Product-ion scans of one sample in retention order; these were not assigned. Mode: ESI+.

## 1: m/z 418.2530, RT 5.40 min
m/z (Th) | Relative %
---: | ---:
84.0828 | 100
84.0902 | 22
120.0778 | 9
126.0945 | 16
132.0809 | 11
144.0886 | 20
144.1020 | 81
175.1270 | 8
184.0732 | 8
192.1065 | 8
230.1230 | 11
246.1352 | 8
270.1247 | 11
270.1358 | 7
279.1137 | 8
288.1394 | 21
289.1535 | 13
291.2246 | 9
361.2525 | 12
386.1434 | 13
387.1012 | 8
392.3036 | 12

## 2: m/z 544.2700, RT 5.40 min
m/z (Th) | Relative %
---: | ---:
107.0500 | 41
112.1126 | 29
135.0784 | 100
135.0874 | 43
136.0789 | 32
183.0640 | 34
239.1275 | 43
271.1167 | 41
316.1685 | 54
321.1017 | 28
333.2637 | 42
341.2786 | 43
351.0854 | 31
378.1283 | 47
387.3049 | 71
410.6556 | 30
455.1059 | 28
498.2097 | 33
526.2091 | 38
527.2396 | 27
529.2283 | 30
530.3951 | 30

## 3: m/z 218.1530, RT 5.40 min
m/z (Th) | Relative %
---: | ---:
117.0684 | 21
118.0483 | 20
121.0924 | 33
130.0820 | 23
135.1020 | 28
143.0836 | 22
144.0937 | 40
145.0667 | 20
146.0938 | 39
149.1027 | 20
160.1077 | 32
160.1159 | 45
162.1276 | 34
171.0703 | 20
172.1196 | 33
174.1315 | 98
175.1331 | 100
188.1447 | 60
189.1501 | 51
189.1612 | 31
190.0759 | 42
203.1634 | 50

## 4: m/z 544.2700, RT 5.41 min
m/z (Th) | Relative %
---: | ---:
111.0401 | 12
112.1114 | 15
135.0825 | 100
136.0846 | 33
160.0818 | 12
172.0611 | 13
181.0866 | 24
191.0769 | 16
231.1523 | 13
235.1124 | 14
235.1549 | 12
239.1327 | 55
302.1555 | 15
380.2646 | 12
393.1763 | 14
405.2653 | 20
411.1971 | 28
432.2241 | 14
448.1671 | 15
459.2122 | 20
494.8374 | 52
512.2327 | 18

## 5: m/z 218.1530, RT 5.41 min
m/z (Th) | Relative %
---: | ---:
105.0745 | 37
107.0850 | 43
121.0934 | 71
122.0924 | 47
129.0711 | 42
131.0799 | 68
131.0898 | 57
148.1162 | 72
160.1139 | 42
161.1148 | 31
162.1169 | 41
174.1266 | 54
174.1342 | 100
175.1318 | 64
175.1408 | 77
176.0829 | 31
183.0766 | 31
188.1444 | 58
189.1517 | 89
203.1565 | 33
215.0776 | 31
216.0719 | 34

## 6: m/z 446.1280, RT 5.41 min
m/z (Th) | Relative %
---: | ---:
114.0996 | 51
144.0869 | 46
152.0661 | 45
160.0746 | 56
205.0695 | 43
221.0659 | 48
237.1550 | 51
240.1214 | 45
246.1513 | 44
269.7139 | 41
299.1142 | 40
303.1725 | 45
314.1358 | 41
340.2641 | 43
342.2832 | 44
357.1545 | 43
359.1330 | 51
365.1748 | 44
378.1797 | 55
384.2562 | 64
428.2498 | 44
428.2903 | 100

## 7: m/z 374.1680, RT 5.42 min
m/z (Th) | Relative %
---: | ---:
95.0910 | 18
103.0561 | 10
105.0728 | 12
107.0860 | 9
107.0923 | 7
114.0974 | 8
119.0805 | 9
137.1349 | 8
146.0616 | 28
147.1190 | 18
164.0719 | 100
165.1257 | 10
192.0663 | 47
194.0825 | 12
210.0729 | 11
210.0809 | 24
218.0486 | 7
240.1120 | 8
255.0992 | 7
287.0900 | 8
310.1877 | 7
328.2010 | 9

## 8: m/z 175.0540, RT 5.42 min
m/z (Th) | Relative %
---: | ---:
70.0640 | 4
91.0527 | 4
91.0579 | 8
104.0501 | 13
105.0559 | 8
105.0632 | 5
116.0593 | 3
117.0731 | 5
119.0867 | 7
132.0698 | 14
133.0528 | 24
141.0689 | 4
142.0758 | 4
145.0653 | 4
148.0161 | 3
148.0235 | 4
158.0976 | 4
159.0571 | 9
160.0643 | 100
161.0647 | 4
161.0778 | 3
161.0840 | 3

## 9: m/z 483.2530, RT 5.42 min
m/z (Th) | Relative %
---: | ---:
69.0367 | 44
89.0589 | 55
100.0804 | 46
112.1154 | 34
114.0960 | 89
130.0569 | 66
133.0846 | 75
133.0910 | 34
143.0826 | 32
144.0804 | 56
160.0813 | 33
177.0985 | 49
177.1118 | 32
268.2143 | 32
303.2609 | 47
306.1213 | 46
310.1157 | 46
310.1288 | 39
337.1716 | 65
385.1602 | 32
452.1609 | 34
483.2527 | 100

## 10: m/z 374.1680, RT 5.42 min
m/z (Th) | Relative %
---: | ---:
79.0551 | 17
81.0694 | 12
95.0844 | 12
105.0685 | 21
105.0761 | 22
107.0542 | 9
108.0902 | 14
119.0828 | 11
123.1130 | 13
123.1196 | 48
146.0576 | 19
147.1167 | 14
148.0751 | 11
164.0700 | 100
164.0789 | 28
165.1283 | 13
192.0692 | 79
210.0771 | 34
240.1056 | 10
243.1582 | 10
310.1764 | 19
329.1818 | 10

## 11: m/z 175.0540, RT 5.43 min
m/z (Th) | Relative %
---: | ---:
91.0532 | 19
91.0614 | 7
103.0580 | 7
105.0548 | 7
105.0706 | 19
115.0536 | 9
116.0602 | 12
119.0823 | 8
129.0676 | 6
131.0871 | 14
132.0692 | 13
132.0874 | 7
133.0482 | 7
133.0560 | 15
146.0604 | 8
148.0231 | 7
158.0984 | 10
159.0563 | 11
159.0813 | 9
160.0631 | 100
161.0652 | 7
161.0813 | 9

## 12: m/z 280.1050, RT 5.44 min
m/z (Th) | Relative %
---: | ---:
168.0833 | 1
180.0784 | 3
191.0727 | 10
192.0818 | 2
202.0552 | 1
204.0814 | 5
205.0915 | 9
206.0967 | 100
207.1013 | 12
220.1169 | 2
222.0970 | 3
222.1196 | 4
223.1335 | 2
232.1103 | 1
233.0842 | 2
233.1158 | 1
234.0915 | 52
235.0953 | 9
248.1091 | 36
249.1159 | 64
250.1167 | 7
250.1307 | 2

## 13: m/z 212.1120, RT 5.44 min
m/z (Th) | Relative %
---: | ---:
157.0946 | 3
167.0588 | 2
167.0667 | 4
168.0826 | 2
169.0817 | 4
169.0920 | 3
170.0939 | 4
170.1031 | 5
171.1260 | 2
181.0836 | 2
182.0972 | 57
183.0669 | 2
183.0968 | 3
183.1052 | 3
184.1085 | 3
196.1128 | 100
197.1198 | 61
198.0768 | 2
198.0881 | 2
198.1090 | 2
198.1252 | 14
210.1292 | 4

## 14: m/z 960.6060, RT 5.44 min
m/z (Th) | Relative %
---: | ---:
89.0619 | 2
131.0687 | 3
133.0861 | 14
175.0917 | 2
177.1114 | 10
177.1226 | 7
219.1313 | 3
265.1742 | 5
275.0579 | 2
355.2387 | 3
397.2455 | 3
403.1392 | 2
441.2892 | 2
529.3248 | 2
530.3251 | 2
592.1774 | 3
659.2027 | 2
917.7028 | 3
927.3430 | 2
943.5744 | 31
944.5750 | 14
960.5974 | 100

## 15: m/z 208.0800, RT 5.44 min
m/z (Th) | Relative %
---: | ---:
84.9585 | 47
84.9637 | 21
91.0533 | 17
93.0346 | 18
93.0580 | 9
121.0237 | 12
121.0322 | 13
144.0643 | 15
149.0251 | 68
150.0295 | 10
153.0667 | 10
165.0786 | 18
167.0813 | 9
179.0955 | 8
180.0811 | 11
181.0773 | 10
181.0871 | 10
191.0743 | 12
192.0817 | 50
193.0913 | 100
194.1010 | 9
206.0986 | 11

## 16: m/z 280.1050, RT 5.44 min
m/z (Th) | Relative %
---: | ---:
185.1028 | 2
191.0736 | 11
192.0907 | 1
193.0932 | 1
201.0478 | 2
202.0521 | 8
204.0821 | 5
205.0904 | 11
206.0965 | 100
207.1011 | 16
220.1120 | 1
221.1174 | 3
222.0936 | 3
222.1208 | 4
233.0824 | 3
234.0927 | 60
235.1037 | 4
248.1100 | 42
249.1160 | 66
250.1196 | 7
265.1145 | 1
280.1031 | 3

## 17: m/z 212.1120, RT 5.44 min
m/z (Th) | Relative %
---: | ---:
140.0489 | 1
156.0824 | 2
156.0886 | 2
157.0892 | 3
167.0573 | 1
168.0643 | 2
168.0818 | 4
169.0894 | 3
170.1006 | 7
171.1037 | 2
181.0878 | 2
182.0957 | 12
182.1045 | 10
183.0980 | 3
183.1093 | 4
195.1048 | 2
196.1132 | 100
197.1179 | 41
197.1315 | 8
198.1256 | 10
210.1259 | 3
210.1402 | 1

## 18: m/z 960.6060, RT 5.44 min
m/z (Th) | Relative %
---: | ---:
89.0604 | 4
111.0453 | 4
117.0929 | 6
133.0862 | 17
175.1001 | 5
177.1086 | 6
221.1417 | 5
265.1636 | 6
353.2305 | 5
369.1279 | 5
385.1231 | 5
397.2389 | 6
421.1425 | 4
485.3033 | 4
595.7378 | 8
706.4445 | 4
781.2071 | 6
916.6666 | 12
916.7119 | 5
943.5740 | 26
944.5793 | 29
960.6011 | 100

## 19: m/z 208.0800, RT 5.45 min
m/z (Th) | Relative %
---: | ---:
81.0689 | 6
82.0667 | 6
84.9619 | 99
93.0323 | 8
117.0720 | 8
121.0691 | 7
121.1036 | 7
128.0699 | 12
129.0721 | 10
135.0436 | 7
145.0280 | 10
149.0264 | 15
152.0542 | 7
152.0634 | 8
154.0675 | 14
165.0705 | 10
190.0698 | 5
192.0807 | 19
192.0933 | 7
193.0903 | 100
194.0934 | 10
206.1000 | 9

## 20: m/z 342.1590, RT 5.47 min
m/z (Th) | Relative %
---: | ---:
106.0799 | 6
107.0849 | 8
114.0941 | 8
119.0847 | 7
123.0845 | 10
130.1212 | 6
159.0935 | 9
168.1449 | 5
172.1238 | 5
184.0790 | 5
191.1137 | 6
197.0795 | 6
198.1821 | 12
198.1951 | 11
199.0701 | 5
217.1102 | 100
225.1683 | 5
243.1269 | 5
269.1344 | 10
284.1738 | 5
314.2217 | 5
324.1149 | 9

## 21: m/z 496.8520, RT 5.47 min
m/z (Th) | Relative %
---: | ---:
114.0913 | 100
128.0698 | 40
131.1180 | 37
145.0565 | 39
160.0829 | 56
188.1174 | 47
196.1687 | 74
210.1510 | 96
227.1742 | 48
228.1597 | 64
261.0967 | 53
261.1409 | 41
267.0833 | 38
268.2117 | 36
268.2212 | 76
268.7154 | 57
275.2032 | 41
277.2276 | 38
303.1160 | 79
340.2729 | 47
368.2929 | 46
456.4038 | 37

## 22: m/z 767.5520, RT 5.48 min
m/z (Th) | Relative %
---: | ---:
149.1330 | 15
207.0602 | 15
210.1457 | 15
216.0935 | 19
266.2176 | 20
269.1168 | 14
319.0980 | 19
340.2676 | 19
418.0237 | 19
468.3090 | 22
506.7090 | 18
526.4388 | 15
561.8242 | 24
590.7840 | 18
636.4973 | 18
655.2540 | 20
671.4175 | 27
725.2484 | 19
743.8539 | 23
749.5557 | 100
750.5461 | 37
750.6109 | 20

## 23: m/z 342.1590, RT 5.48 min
m/z (Th) | Relative %
---: | ---:
83.0924 | 23
112.1130 | 20
147.1099 | 32
159.0975 | 20
181.0588 | 16
184.0739 | 27
198.1891 | 33
209.0744 | 17
217.0971 | 59
217.1115 | 100
218.1094 | 24
242.1325 | 21
243.1289 | 20
254.1336 | 16
260.1174 | 18
263.0661 | 16
284.1874 | 16
285.1277 | 16
301.2120 | 18
311.1047 | 29
324.1346 | 37
324.2420 | 16

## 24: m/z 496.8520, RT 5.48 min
m/z (Th) | Relative %
---: | ---:
100.1157 | 60
114.0906 | 100
114.0994 | 48
145.1053 | 34
148.1326 | 44
195.1437 | 34
196.1695 | 46
210.1539 | 38
212.1794 | 42
266.2160 | 80
268.2078 | 65
273.0998 | 37
289.1145 | 51
302.7532 | 43
303.1204 | 40
308.1193 | 42
333.2789 | 52
340.2578 | 34
378.3115 | 34
389.8152 | 42
397.3097 | 41
424.8318 | 44

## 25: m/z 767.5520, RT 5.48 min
m/z (Th) | Relative %
---: | ---:
114.0967 | 1
160.0733 | 1
176.0758 | 1
201.0957 | 1
227.1849 | 1
228.1646 | 1
364.1451 | 1
399.1742 | 1
410.3018 | 2
413.3551 | 1
489.5476 | 1
588.4035 | 1
605.5646 | 1
636.4567 | 1
636.4810 | 1
638.4645 | 1
652.3568 | 1
749.5554 | 7
750.0039 | 1
750.5679 | 2
754.4150 | 1
767.5623 | 100

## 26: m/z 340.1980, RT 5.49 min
m/z (Th) | Relative %
---: | ---:
100.1120 | 22
107.0472 | 6
114.0926 | 3
147.0441 | 5
147.0815 | 32
153.0781 | 6
164.0710 | 6
171.0814 | 10
183.0797 | 6
185.1034 | 3
199.1122 | 5
212.1501 | 3
213.1307 | 5
240.0990 | 11
240.1102 | 19
241.1232 | 100
242.1187 | 4
242.1299 | 6
258.1168 | 10
259.1130 | 4
279.1281 | 5
322.1881 | 3

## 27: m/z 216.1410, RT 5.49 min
m/z (Th) | Relative %
---: | ---:
120.0805 | 5
128.0580 | 6
128.0668 | 5
130.0704 | 5
142.0795 | 5
142.0853 | 6
143.0729 | 5
145.0964 | 9
146.0990 | 10
156.0886 | 5
158.0717 | 7
160.1036 | 9
160.1221 | 7
170.0972 | 6
172.1105 | 26
173.1124 | 10
186.1293 | 100
187.1332 | 7
191.0830 | 6
200.1453 | 11
201.0667 | 10
201.1522 | 22

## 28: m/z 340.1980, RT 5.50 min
m/z (Th) | Relative %
---: | ---:
100.1125 | 5
115.0964 | 3
125.0964 | 4
136.0752 | 6
147.0767 | 13
147.0875 | 8
164.0719 | 7
222.1013 | 4
223.1136 | 5
240.1043 | 100
241.1002 | 7
241.1242 | 58
242.1288 | 6
254.2241 | 5
258.1132 | 22
258.1256 | 15
259.1057 | 5
259.1223 | 4
322.1761 | 6
323.1460 | 5
323.1751 | 4
340.1957 | 12

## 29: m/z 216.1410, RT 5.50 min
m/z (Th) | Relative %
---: | ---:
81.0730 | 12
105.0753 | 10
117.0744 | 13
119.0495 | 10
142.0696 | 11
144.0835 | 34
158.0976 | 11
160.1196 | 9
161.1228 | 10
172.1147 | 43
174.1036 | 14
176.0540 | 10
186.1003 | 11
186.1273 | 100
186.1374 | 43
187.1230 | 22
187.1353 | 27
200.1434 | 42
201.0675 | 18
201.1543 | 14
202.0662 | 9
202.1077 | 14

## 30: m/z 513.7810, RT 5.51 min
m/z (Th) | Relative %
---: | ---:
89.0552 | 17
89.0642 | 64
110.0420 | 15
133.0820 | 21
133.0898 | 44
144.0704 | 27
144.0800 | 100
166.0919 | 21
177.1120 | 45
217.0997 | 16
219.1412 | 26
221.1431 | 29
303.1201 | 19
321.0991 | 21
334.1163 | 24
350.1095 | 21
367.0969 | 15
376.1241 | 21
432.2527 | 18
454.1477 | 15
483.1551 | 24
513.7746 | 61

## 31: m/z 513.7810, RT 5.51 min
m/z (Th) | Relative %
---: | ---:
89.0554 | 22
89.0626 | 100
129.0614 | 16
133.0792 | 19
133.0870 | 85
144.0773 | 84
160.0836 | 20
166.0913 | 22
177.1142 | 49
188.1042 | 13
210.1478 | 12
221.1444 | 20
320.0882 | 22
321.1049 | 22
334.1157 | 35
353.2296 | 13
439.1983 | 17
483.1428 | 19
483.1586 | 16
484.1619 | 26
496.2810 | 14
513.7747 | 95

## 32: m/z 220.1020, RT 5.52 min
m/z (Th) | Relative %
---: | ---:
77.0391 | 2
91.0563 | 3
92.0490 | 2
93.0324 | 2
94.0417 | 4
95.0472 | 7
95.0538 | 1
95.0858 | 2
105.0691 | 7
105.0805 | 5
114.0980 | 2
117.0675 | 3
119.0854 | 2
121.0295 | 100
121.0643 | 2
122.0314 | 7
122.0399 | 3
129.0726 | 2
133.0995 | 3
138.0563 | 18
191.0760 | 11
203.0974 | 2

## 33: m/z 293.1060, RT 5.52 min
m/z (Th) | Relative %
---: | ---:
67.0572 | 35
81.0809 | 39
91.0547 | 41
112.0272 | 29
117.0630 | 42
121.0997 | 27
122.0962 | 27
133.1091 | 34
135.1258 | 31
148.1154 | 28
166.1321 | 26
193.0841 | 27
221.1395 | 30
222.1379 | 31
233.1173 | 28
235.0876 | 95
247.2404 | 100
258.1907 | 31
264.0858 | 32
275.1314 | 31
275.2150 | 47
293.1100 | 41

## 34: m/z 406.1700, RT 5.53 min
m/z (Th) | Relative %
---: | ---:
103.0515 | 3
107.0531 | 2
120.0813 | 100
121.0877 | 8
137.1375 | 3
147.0799 | 15
166.0874 | 37
171.0798 | 3
180.0614 | 2
180.0714 | 3
183.0828 | 2
191.0375 | 3
208.0656 | 4
209.0489 | 2
213.1290 | 3
223.1109 | 3
223.1223 | 2
241.1236 | 72
242.1263 | 13
246.1144 | 2
333.1259 | 2
388.2528 | 2

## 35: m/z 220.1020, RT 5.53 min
m/z (Th) | Relative %
---: | ---:
69.0763 | 2
77.0388 | 6
91.0532 | 3
93.0341 | 6
95.0508 | 12
105.0714 | 6
115.0578 | 2
119.0869 | 9
120.0480 | 2
121.0293 | 100
122.0311 | 5
122.0393 | 2
128.0636 | 2
132.0898 | 2
133.0601 | 2
133.0999 | 5
138.0560 | 15
159.1128 | 3
176.0590 | 2
190.0667 | 3
191.0779 | 11
192.0855 | 2

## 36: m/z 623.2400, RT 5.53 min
m/z (Th) | Relative %
---: | ---:
120.0842 | 26
160.0751 | 37
160.0888 | 23
235.1430 | 20
269.1156 | 46
272.0925 | 62
273.1027 | 26
304.1273 | 100
318.1129 | 19
335.1364 | 33
364.0550 | 24
398.1797 | 32
399.1660 | 20
436.1935 | 33
459.1779 | 28
521.3074 | 20
556.1548 | 19
557.7268 | 26
563.8024 | 20
570.4677 | 20
582.8641 | 43
613.3365 | 21

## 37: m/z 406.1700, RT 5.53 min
m/z (Th) | Relative %
---: | ---:
119.0780 | 2
120.0810 | 100
121.0826 | 3
121.0963 | 1
131.0516 | 1
147.0444 | 2
147.0558 | 1
147.0810 | 14
149.0601 | 2
166.0873 | 34
167.0906 | 3
171.0791 | 3
171.0903 | 1
180.0638 | 2
183.0825 | 1
197.1720 | 1
199.0770 | 2
201.0485 | 1
223.1147 | 5
226.1035 | 1
241.1226 | 67
242.1262 | 12

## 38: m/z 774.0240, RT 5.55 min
m/z (Th) | Relative %
---: | ---:
146.0677 | 1
233.1536 | 1
247.1334 | 1
254.0967 | 1
299.0670 | 1
404.6519 | 1
412.3109 | 1
512.7697 | 1
574.2316 | 1
632.3212 | 1
647.4532 | 1
649.6107 | 1
650.8937 | 1
686.2858 | 1
703.9958 | 1
760.3126 | 1
774.0298 | 100

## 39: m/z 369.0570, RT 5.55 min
m/z (Th) | Relative %
---: | ---:
100.1160 | 15
109.1120 | 33
114.0910 | 83
119.0518 | 28
130.0659 | 20
147.0449 | 39
147.0504 | 62
148.1238 | 17
160.0755 | 14
172.1124 | 14
175.0400 | 100
176.0404 | 18
195.1116 | 18
202.0493 | 13
207.0693 | 29
227.1798 | 24
262.1360 | 15
307.2306 | 14
325.1535 | 26
344.3277 | 13
352.1190 | 14
352.2323 | 18

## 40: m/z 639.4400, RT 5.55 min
m/z (Th) | Relative %
---: | ---:
228.1680 | 22
323.2385 | 35
341.2463 | 48
358.2701 | 34
381.8035 | 26
436.3300 | 23
438.8392 | 24
454.3426 | 27
456.3373 | 23
471.3589 | 19
501.8974 | 20
510.3778 | 93
510.8733 | 37
566.9184 | 82
567.4051 | 42
567.4266 | 30
567.9252 | 28
573.9112 | 28
630.4484 | 90
630.9502 | 100
631.4464 | 22
639.4323 | 59

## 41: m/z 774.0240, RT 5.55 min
m/z (Th) | Relative %
---: | ---:
103.0341 | 1
175.1200 | 1
198.1146 | 1
237.0969 | 1
281.9846 | 1
378.1438 | 1
380.1630 | 1
511.7342 | 1
562.2487 | 1
612.2603 | 1
626.3044 | 1
635.3259 | 1
746.9944 | 1
768.5479 | 1
774.0290 | 100

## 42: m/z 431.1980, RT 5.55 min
m/z (Th) | Relative %
---: | ---:
114.0907 | 50
126.1022 | 36
145.1458 | 41
175.1250 | 36
178.0417 | 37
196.1632 | 36
250.1876 | 40
268.2235 | 52
275.2162 | 44
284.2231 | 53
302.1381 | 49
306.1710 | 37
307.1365 | 34
312.1844 | 44
320.1071 | 38
333.7797 | 37
350.2544 | 33
372.1397 | 35
374.2131 | 38
399.1137 | 36
414.2640 | 36
431.1917 | 100

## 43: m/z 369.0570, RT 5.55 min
m/z (Th) | Relative %
---: | ---:
91.0542 | 14
100.1094 | 18
105.0696 | 14
114.0944 | 100
115.0959 | 15
130.0614 | 17
147.0390 | 14
148.1219 | 19
155.1401 | 32
175.0374 | 69
175.0499 | 16
196.1693 | 22
207.0654 | 44
213.2007 | 25
219.0637 | 13
228.1539 | 15
276.7228 | 15
278.1312 | 17
286.1953 | 14
323.2239 | 21
351.1250 | 16
352.1974 | 20

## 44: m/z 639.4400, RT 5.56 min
m/z (Th) | Relative %
---: | ---:
210.1457 | 16
210.1538 | 16
228.1616 | 28
230.0206 | 20
337.2152 | 15
341.2454 | 24
397.2915 | 15
428.2935 | 14
437.8357 | 17
446.3532 | 18
453.8373 | 27
454.3337 | 16
510.3631 | 22
510.3897 | 21
510.8721 | 25
566.9214 | 100
567.4077 | 20
567.4323 | 30
573.9078 | 28
574.4161 | 44
630.4461 | 47
630.9572 | 75

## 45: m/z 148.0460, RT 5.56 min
m/z (Th) | Relative %
---: | ---:
77.0389 | 2
89.0387 | 9
90.0471 | 11
91.0543 | 10
103.0633 | 1
104.0500 | 100
105.0575 | 37
117.0581 | 22
118.0848 | 1
133.0533 | 35

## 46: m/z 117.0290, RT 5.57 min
m/z (Th) | Relative %
---: | ---:
63.0234 | 1
77.0384 | 4
89.0390 | 100
90.0459 | 32
91.0508 | 2
91.0579 | 2

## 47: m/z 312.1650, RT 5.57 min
m/z (Th) | Relative %
---: | ---:
108.0470 | 2
136.0758 | 100
137.0804 | 5
218.1543 | 14
218.1646 | 3
219.1565 | 1
230.1176 | 11
231.1221 | 2

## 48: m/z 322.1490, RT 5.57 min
m/z (Th) | Relative %
---: | ---:
103.0544 | 29
103.0622 | 9
103.0685 | 8
107.0448 | 8
107.0535 | 7
131.0489 | 9
131.0557 | 9
131.0821 | 10
148.0869 | 17
172.1153 | 11
173.1284 | 10
174.1289 | 100
175.1074 | 7
175.1173 | 8
186.1325 | 16
187.1351 | 34
207.1195 | 12
213.1179 | 7
230.1227 | 15
232.0722 | 8
261.2387 | 7
276.1812 | 10

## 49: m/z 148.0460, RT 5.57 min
m/z (Th) | Relative %
---: | ---:
77.0394 | 4
78.0468 | 2
89.0378 | 8
89.0441 | 3
90.0466 | 9
91.0549 | 9
104.0495 | 100
105.0569 | 38
106.0600 | 2
116.0472 | 1
116.0574 | 1
117.0577 | 22
132.0444 | 1
133.0525 | 25
134.0609 | 1

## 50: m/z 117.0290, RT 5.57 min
m/z (Th) | Relative %
---: | ---:
63.0233 | 1
77.0395 | 2
89.0389 | 100
90.0464 | 37
91.0536 | 2

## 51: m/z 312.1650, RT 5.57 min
m/z (Th) | Relative %
---: | ---:
108.0434 | 2
136.0761 | 100
137.0799 | 5
183.0903 | 1
184.0995 | 3
218.1552 | 15
219.1584 | 2
230.1166 | 11
230.1267 | 4
231.1280 | 1

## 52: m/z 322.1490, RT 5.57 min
m/z (Th) | Relative %
---: | ---:
81.0724 | 17
103.0566 | 32
105.0745 | 16
107.0556 | 15
131.0538 | 18
132.0629 | 18
134.1030 | 24
135.0131 | 16
138.1320 | 20
149.0297 | 24
161.1355 | 15
165.1180 | 17
174.1276 | 100
175.1195 | 16
177.0865 | 15
187.1342 | 38
195.0722 | 17
213.1328 | 21
276.1795 | 18
291.1042 | 15
295.1330 | 30
305.2245 | 18

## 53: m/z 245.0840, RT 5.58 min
m/z (Th) | Relative %
---: | ---:
105.0721 | 79
107.0028 | 52
108.0820 | 51
119.0759 | 34
123.0789 | 55
130.0485 | 41
133.1059 | 77
144.0399 | 77
145.0520 | 78
145.0967 | 55
154.0711 | 40
156.0862 | 74
171.1242 | 68
173.1078 | 37
185.0827 | 65
185.0931 | 35
186.1249 | 36
188.1531 | 100
204.0861 | 85
204.1014 | 37
216.1794 | 84
217.0903 | 58

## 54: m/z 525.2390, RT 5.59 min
m/z (Th) | Relative %
---: | ---:
114.0937 | 11
160.0774 | 22
169.0567 | 14
169.0672 | 12
174.0557 | 12
227.9737 | 11
228.1645 | 12
235.1388 | 11
276.7231 | 11
308.1463 | 12
342.2467 | 11
374.1550 | 12
378.2227 | 11
379.1874 | 21
379.2116 | 15
397.1893 | 19
397.2045 | 100
479.3048 | 17
507.2537 | 45
508.2148 | 12
508.2421 | 12
508.4418 | 12

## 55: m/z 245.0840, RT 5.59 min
m/z (Th) | Relative %
---: | ---:
91.0543 | 58
95.0852 | 30
108.0866 | 22
117.0712 | 16
119.0826 | 18
119.0909 | 30
123.0815 | 100
130.0717 | 18
142.0778 | 23
147.0983 | 23
160.1189 | 18
163.0493 | 40
163.0659 | 18
189.0682 | 22
201.1543 | 19
202.0736 | 20
216.0878 | 23
217.0890 | 49
218.0968 | 25
218.1049 | 38
235.1210 | 25
242.1907 | 16

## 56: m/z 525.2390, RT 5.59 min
m/z (Th) | Relative %
---: | ---:
89.0583 | 39
114.0923 | 51
133.0896 | 53
174.0561 | 23
227.1738 | 23
228.1595 | 31
265.0984 | 24
285.2356 | 30
286.1010 | 29
289.6870 | 24
292.1073 | 33
341.2475 | 26
354.2723 | 31
363.1204 | 24
397.1966 | 45
397.2109 | 71
466.2775 | 28
507.2462 | 26
507.2600 | 38
508.2412 | 78
517.3550 | 33
525.2319 | 100

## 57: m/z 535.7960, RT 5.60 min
m/z (Th) | Relative %
---: | ---:
89.0607 | 81
133.0887 | 100
133.1038 | 41
144.0757 | 87
144.0829 | 90
144.1060 | 12
145.0518 | 14
145.0839 | 19
166.0816 | 18
166.0890 | 31
166.0971 | 28
175.0954 | 15
177.1116 | 40
177.1210 | 21
210.1248 | 18
215.0876 | 15
233.1686 | 15
419.2286 | 13
474.3166 | 15
478.2641 | 12
518.2777 | 14
535.7908 | 56

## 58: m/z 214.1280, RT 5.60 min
m/z (Th) | Relative %
---: | ---:
115.0329 | 3
115.0573 | 2
116.0688 | 4
128.0522 | 3
138.0996 | 4
157.0845 | 3
157.0949 | 15
158.0745 | 3
159.1049 | 3
169.0756 | 9
170.0968 | 23
171.1021 | 13
171.1105 | 14
172.1124 | 9
184.1115 | 18
184.1189 | 7
185.1210 | 24
185.1290 | 20
198.1255 | 40
198.1374 | 18
199.1349 | 100
200.1373 | 8

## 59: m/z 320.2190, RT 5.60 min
m/z (Th) | Relative %
---: | ---:
91.0555 | 48
112.1202 | 31
119.0848 | 38
144.0619 | 35
144.0826 | 33
149.0613 | 35
149.0727 | 49
176.0925 | 31
193.1775 | 38
210.1227 | 37
224.1371 | 37
244.0966 | 41
258.1209 | 52
261.1087 | 40
263.1291 | 58
272.0987 | 38
273.1004 | 100
276.0775 | 56
279.0922 | 34
284.1042 | 42
288.1229 | 74
305.0812 | 72

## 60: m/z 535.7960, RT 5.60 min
m/z (Th) | Relative %
---: | ---:
89.0597 | 34
95.0869 | 7
133.0874 | 100
144.0753 | 93
155.0931 | 8
156.0673 | 7
166.0882 | 31
173.0813 | 14
177.1105 | 25
197.0498 | 9
215.0799 | 8
221.1428 | 28
241.1223 | 8
288.1486 | 8
332.1368 | 8
368.1167 | 8
389.1851 | 12
407.1776 | 11
410.1723 | 7
463.2549 | 8
492.2372 | 7
518.2927 | 15

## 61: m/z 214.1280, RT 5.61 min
m/z (Th) | Relative %
---: | ---:
96.0393 | 5
129.0687 | 11
130.0766 | 4
143.0883 | 3
157.0939 | 18
158.0968 | 10
168.0619 | 5
169.0722 | 4
169.0817 | 16
170.1005 | 36
171.1021 | 19
171.1113 | 5
172.1109 | 4
184.1117 | 22
185.1200 | 13
185.1287 | 7
197.1095 | 5
198.1297 | 78
199.1379 | 100
199.1488 | 19
200.1386 | 7
200.1524 | 10

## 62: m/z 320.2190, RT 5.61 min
m/z (Th) | Relative %
---: | ---:
95.0842 | 20
106.0754 | 23
154.1355 | 30
166.1176 | 20
207.0814 | 23
223.1166 | 30
232.1340 | 26
238.0989 | 25
241.1947 | 20
246.0914 | 40
255.1147 | 22
256.0973 | 26
257.1017 | 21
258.0987 | 29
260.0764 | 20
271.0925 | 41
273.0956 | 23
273.1134 | 22
275.0806 | 29
279.1163 | 21
288.1167 | 100
288.1303 | 27

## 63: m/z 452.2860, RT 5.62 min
m/z (Th) | Relative %
---: | ---:
95.0577 | 9
95.0673 | 9
105.0819 | 13
110.0731 | 54
110.0801 | 12
112.0917 | 9
156.0764 | 77
156.0856 | 17
185.1552 | 11
210.1533 | 11
276.1246 | 8
289.2340 | 12
292.2088 | 12
295.7011 | 14
406.3071 | 100
407.3121 | 31
408.3231 | 14
434.2977 | 16
434.3289 | 10
435.1733 | 8
435.3160 | 10
452.2797 | 12

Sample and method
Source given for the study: cover crops
Study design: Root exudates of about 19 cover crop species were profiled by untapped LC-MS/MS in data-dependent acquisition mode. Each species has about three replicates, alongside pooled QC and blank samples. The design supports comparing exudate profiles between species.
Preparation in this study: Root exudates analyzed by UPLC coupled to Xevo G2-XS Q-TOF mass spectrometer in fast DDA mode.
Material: root exudate
Dataset: CoverCrop RootExudates LCMS/MS DDA
